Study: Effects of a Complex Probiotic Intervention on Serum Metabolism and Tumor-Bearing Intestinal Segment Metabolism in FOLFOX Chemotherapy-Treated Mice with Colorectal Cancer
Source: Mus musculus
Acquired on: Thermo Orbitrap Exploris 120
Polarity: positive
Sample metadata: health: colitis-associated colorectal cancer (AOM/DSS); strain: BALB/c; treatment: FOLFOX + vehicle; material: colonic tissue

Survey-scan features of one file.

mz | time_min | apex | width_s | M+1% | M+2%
337.142 | 1.82 | 1.1e5 | 5 | - | -
732.554 | 1.82 | 8.5e4 | 5 | - | -
516.298 | 1.83 | 1.2e6 | 3 | 23 | -
554.254 | 1.83 | 1.1e6 | 3 | 34 | -
504.308 | 1.83 | 7.5e5 | 3 | - | -
576.402 | 1.83 | 6.8e5 | 3 | - | -
498.288 | 1.83 | 6.7e5 | 3 | 30 | -
576.236 | 1.83 | 3.7e5 | 3 | - | -
561.355 | 1.83 | 3.1e5 | 3 | - | -
560.263 | 1.83 | 2.7e5 | 3 | - | -
401.275 | 1.83 | 2.7e5 | 3 | - | -
959.643 | 1.83 | 2.4e5 | 5 | - | -
290.269 | 1.83 | 1.4e5 | 34 | - | -
139.123 | 1.83 | 1.2e5 | 26 | - | -
152.118 | 1.83 | 1.2e5 | 6 | - | -
84.064 | 1.83 | 1.2e5 | 40 | - | -
101.071 | 1.83 | 1.1e5 | 6 | - | -
484.279 | 1.84 | 1.2e6 | 3 | 25 | -
876.555 | 1.84 | 1.1e6 | 4 | 53 | -
500.253 | 1.84 | 7.3e5 | 3 | - | -
574.385 | 1.84 | 6.3e5 | 3 | - | -
104.992 | 1.84 | 5.7e5 | 34 | - | -
276.198 | 1.84 | 5.6e5 | 3 | - | -
450.297 | 1.84 | 4.7e5 | 3 | - | -
592.469 | 1.84 | 3.3e5 | 3 | - | -
302.063 | 1.84 | 3.3e5 | 14 | - | -
881.514 | 1.84 | 3.1e5 | 4 | - | -
897.486 | 1.84 | 2.0e5 | 3 | - | -
599.503 | 1.84 | 1.9e5 | 3 | - | -
130.065 | 1.84 | 1.2e5 | 11 | - | -
94.929 | 1.84 | 1.0e5 | 17 | - | -
120.081 | 1.84 | 9.7e4 | 15 | - | -
362.113 | 1.85 | 1.1e6 | 3 | 22 | -
328.248 | 1.85 | 1.0e6 | 3 | - | -
498.235 | 1.85 | 7.7e5 | 3 | - | -
588.342 | 1.85 | 6.0e5 | 3 | - | -
482.261 | 1.85 | 5.7e5 | 3 | - | -
242.077 | 1.85 | 1.5e5 | 54 | - | -
472.095 | 1.85 | 1.3e5 | 11 | - | -
147.076 | 1.85 | 1.2e5 | 19 | - | -
912.559 | 1.85 | 9.3e4 | 3 | - | -
436.282 | 1.86 | 8.6e5 | 3 | - | -
834.525 | 1.86 | 5.4e5 | 4 | 76 | -
251.102 | 1.86 | 4.7e5 | 3 | - | -
717.554 | 1.86 | 4.3e5 | 3 | - | -
883.528 | 1.86 | 4.2e5 | 3 | - | -
492.367 | 1.86 | 4.0e5 | 3 | - | -
316.248 | 1.86 | 3.0e5 | 3 | - | -
850.498 | 1.86 | 2.8e5 | 4 | - | -
602.349 | 1.87 | 1.1e6 | 3 | - | -
961.661 | 1.87 | 1.0e6 | 3 | - | -
472.399 | 1.87 | 8.5e5 | 3 | - | -
424.282 | 1.87 | 8.0e5 | 3 | - | -
609.335 | 1.87 | 7.1e5 | 3 | - | -
586.327 | 1.87 | 6.8e5 | 3 | - | -
490.351 | 1.87 | 6.4e5 | 3 | - | -
885.546 | 1.87 | 5.3e5 | 4 | 55 | -
840.574 | 1.87 | 5.3e5 | 4 | - | -
175.050 | 1.87 | 4.9e5 | 58 | - | -
500.275 | 1.87 | 4.4e5 | 3 | - | -
901.517 | 1.87 | 4.2e5 | 3 | - | -
206.077 | 1.87 | 3.6e5 | 4 | - | -
601.519 | 1.87 | 3.0e5 | 3 | - | -
785.587 | 1.87 | 1.5e5 | 9 | - | -
647.304 | 1.88 | 1.2e6 | 3 | - | -
580.408 | 1.88 | 1.0e6 | 2 | - | -
606.362 | 1.88 | 1.0e6 | 3 | - | -
631.331 | 1.88 | 9.7e5 | 3 | - | -
454.293 | 1.88 | 7.2e5 | 3 | - | -
534.350 | 1.88 | 7.0e5 | 2 | - | -
466.352 | 1.88 | 6.8e5 | 3 | - | -
650.460 | 1.88 | 5.9e5 | 3 | - | -
622.340 | 1.88 | 5.7e5 | 3 | - | -
858.522 | 1.88 | 4.7e5 | 4 | 69 | -
874.493 | 1.88 | 3.0e5 | 4 | - | -
810.527 | 1.88 | 2.7e5 | 5 | - | -
143.035 | 1.88 | 2.0e5 | 14 | - | -
222.055 | 1.88 | 1.9e5 | 7 | - | -
452.394 | 1.88 | 1.5e5 | 74 | - | -
628.499 | 1.88 | 1.4e5 | 13 | - | -
468.368 | 1.90 | 9.9e5 | 3 | - | -
916.587 | 1.90 | 4.5e5 | 3 | - | -
231.058 | 1.90 | 2.4e5 | 46 | - | -
141.102 | 1.90 | 1.4e5 | 79 | - | -
157.974 | 1.90 | 1.2e5 | 35 | - | -
151.123 | 1.90 | 1.0e5 | 44 | - | -
416.300 | 1.91 | 8.6e5 | 4 | 27 | -
788.543 | 1.91 | 8.4e5 | 4 | 44 | -
790.557 | 1.91 | 8.0e5 | 4 | 53 | -
530.322 | 1.91 | 7.9e5 | 3 | - | -
314.232 | 1.91 | 4.3e5 | 3 | - | -
438.319 | 1.91 | 3.3e5 | 3 | - | -
388.269 | 1.91 | 2.9e5 | 3 | - | -
174.102 | 1.91 | 1.4e5 | 13 | - | -
584.473 | 1.91 | 1.3e5 | 7 | - | -
507.325 | 1.92 | 1.2e6 | 2 | - | -
335.221 | 1.92 | 8.4e5 | 5 | - | -
317.211 | 1.92 | 4.8e5 | 3 | - | -
171.055 | 1.92 | 4.4e5 | 9 | - | -
581.303 | 1.92 | 4.0e5 | 2 | - | -
